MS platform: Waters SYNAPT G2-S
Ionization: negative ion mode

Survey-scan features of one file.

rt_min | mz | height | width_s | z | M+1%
2.23 | 622.114 | 6.9e2 | 13 | - | -
2.23 | 375.164 | 5.2e2 | 7 | - | -
2.23 | 173.009 | 4.1e2 | 10 | - | -
2.25 | 336.113 | 2.9e3 | 6 | - | -
2.25 | 129.055 | 2.9e3 | 5 | - | -
2.25 | 377.146 | 2.6e3 | 8 | 1 | 37
2.25 | 387.130 | 2.0e3 | 6 | - | -
2.25 | 440.994 | 1.4e3 | 7 | - | -
2.25 | 573.167 | 1.3e3 | 3 | - | -
2.25 | 648.191 | 9.8e2 | 3 | - | -
2.25 | 361.151 | 8.2e2 | 19 | - | -
2.25 | 306.138 | 8.1e2 | 6 | - | -
2.25 | 262.075 | 7.6e2 | 9 | - | -
2.25 | 260.150 | 7.1e2 | 10 | - | -
2.25 | 131.035 | 5.0e2 | 22 | - | -
2.25 | 339.055 | 3.7e2 | 5 | - | -
2.27 | 327.109 | 2.8e3 | 5 | - | -
2.27 | 645.188 | 2.4e3 | 5 | - | -
2.27 | 307.086 | 1.7e3 | 5 | - | -
2.27 | 279.000 | 1.6e3 | 5 | - | -
2.27 | 528.987 | 1.5e3 | 7 | - | -
2.27 | 261.125 | 1.3e3 | 6 | - | -
2.27 | 609.147 | 1.2e3 | 7 | - | -
2.27 | 669.162 | 1.1e3 | 6 | - | -
2.27 | 292.123 | 1.1e3 | 7 | - | -
2.27 | 623.167 | 5.0e2 | 6 | - | -
2.27 | 364.962 | 3.9e2 | 34 | - | -
2.28 | 301.039 | 2.1e3 | 4 | - | -
2.28 | 282.969 | 1.7e3 | 5 | - | -
2.28 | 279.103 | 1.6e3 | 7 | - | -
2.28 | 626.083 | 1.0e3 | 8 | - | -
2.28 | 345.040 | 1.0e3 | 12 | - | -
2.28 | 297.061 | 8.8e2 | 5 | - | -
2.28 | 334.134 | 7.7e2 | 7 | - | -
2.28 | 402.044 | 5.9e2 | 10 | - | -
2.28 | 245.323 | 5.5e2 | 4 | - | -
2.28 | 215.997 | 3.4e2 | 14 | - | -
2.28 | 244.028 | 2.8e2 | 9 | - | -
2.30 | 415.161 | 3.7e3 | 4 | - | -
2.30 | 254.103 | 3.3e3 | 3 | - | -
2.30 | 321.155 | 2.7e3 | 6 | 1 | 24
2.30 | 119.050 | 2.4e3 | 11 | - | -
2.30 | 345.154 | 8.4e2 | 9 | - | -
2.30 | 245.467 | 7.8e2 | 6 | - | -
2.30 | 393.142 | 7.6e2 | 5 | - | -
2.30 | 245.536 | 5.8e2 | 8 | - | -
2.30 | 260.114 | 5.0e2 | 7 | - | -
2.30 | 232.976 | 5.0e2 | 11 | - | -
2.32 | 228.124 | 2.7e3 | 5 | - | -
2.32 | 294.102 | 2.2e3 | 3 | - | -
2.32 | 215.092 | 1.6e3 | 6 | - | -
2.32 | 378.159 | 1.4e3 | 6 | - | -
2.32 | 242.103 | 8.8e2 | 6 | - | -
2.32 | 257.049 | 7.3e2 | 16 | - | -
2.32 | 249.012 | 6.4e2 | 6 | - | -
2.32 | 395.030 | 5.5e2 | 39 | - | -
2.33 | 273.092 | 4.1e3 | 4 | - | -
2.33 | 318.102 | 2.7e3 | 4 | - | -
2.33 | 726.224 | 2.6e3 | 3 | - | -
2.33 | 197.045 | 7.4e2 | 10 | - | -
2.33 | 413.043 | 7.0e2 | 4 | - | -
2.33 | 245.511 | 4.9e2 | 8 | - | -
2.35 | 449.109 | 2.1e3 | 5 | - | -
2.35 | 600.176 | 1.2e3 | 4 | - | -
2.35 | 614.195 | 1.0e3 | 6 | - | -
2.35 | 230.013 | 4.3e2 | 21 | - | -
2.35 | 212.176 | 3.8e2 | 7 | - | -
2.35 | 681.131 | 3.5e2 | 18 | - | -
2.35 | 212.022 | 2.5e2 | 20 | - | -
2.37 | 263.023 | 1.3e3 | 5 | - | -
2.37 | 227.129 | 8.1e2 | 19 | - | -
2.37 | 212.389 | 6.5e2 | 5 | - | -
2.37 | 469.048 | 4.7e2 | 6 | - | -
2.37 | 292.121 | 3.3e2 | 5 | - | -
2.39 | 132.045 | 4.3e3 | 23 | - | -
2.39 | 296.089 | 2.8e3 | 5 | - | -
2.39 | 593.074 | 1.7e3 | 10 | - | -
2.39 | 330.065 | 1.3e3 | 6 | - | -
2.39 | 352.144 | 1.1e3 | 5 | - | -
2.39 | 153.019 | 7.9e2 | 8 | - | -
2.39 | 458.024 | 6.1e2 | 7 | - | -
2.39 | 212.476 | 5.9e2 | 10 | - | -
2.39 | 331.140 | 5.5e2 | 9 | - | -
2.39 | 300.143 | 3.7e2 | 7 | - | -
2.41 | 162.056 | 3.3e3 | 17 | - | -
2.41 | 389.183 | 8.6e2 | 4 | - | -
2.41 | 261.134 | 6.7e2 | 7 | - | -
2.41 | 461.073 | 6.5e2 | 5 | - | -
2.41 | 465.989 | 5.4e2 | 10 | - | -
2.41 | 212.379 | 4.5e2 | 8 | - | -
2.41 | 613.180 | 4.4e2 | 9 | - | -
2.41 | 365.182 | 3.5e2 | 12 | - | -
2.41 | 291.959 | 3.1e2 | 11 | - | -
2.41 | 245.034 | 3.1e2 | 8 | - | -
2.43 | 403.198 | 4.2e3 | 9 | - | -
2.43 | 456.155 | 3.3e3 | 3 | - | -
2.43 | 672.195 | 2.1e3 | 10 | - | -
2.43 | 502.161 | 1.5e3 | 6 | - | -
2.43 | 306.102 | 1.1e3 | 18 | - | -
2.43 | 261.044 | 9.5e2 | 6 | - | -
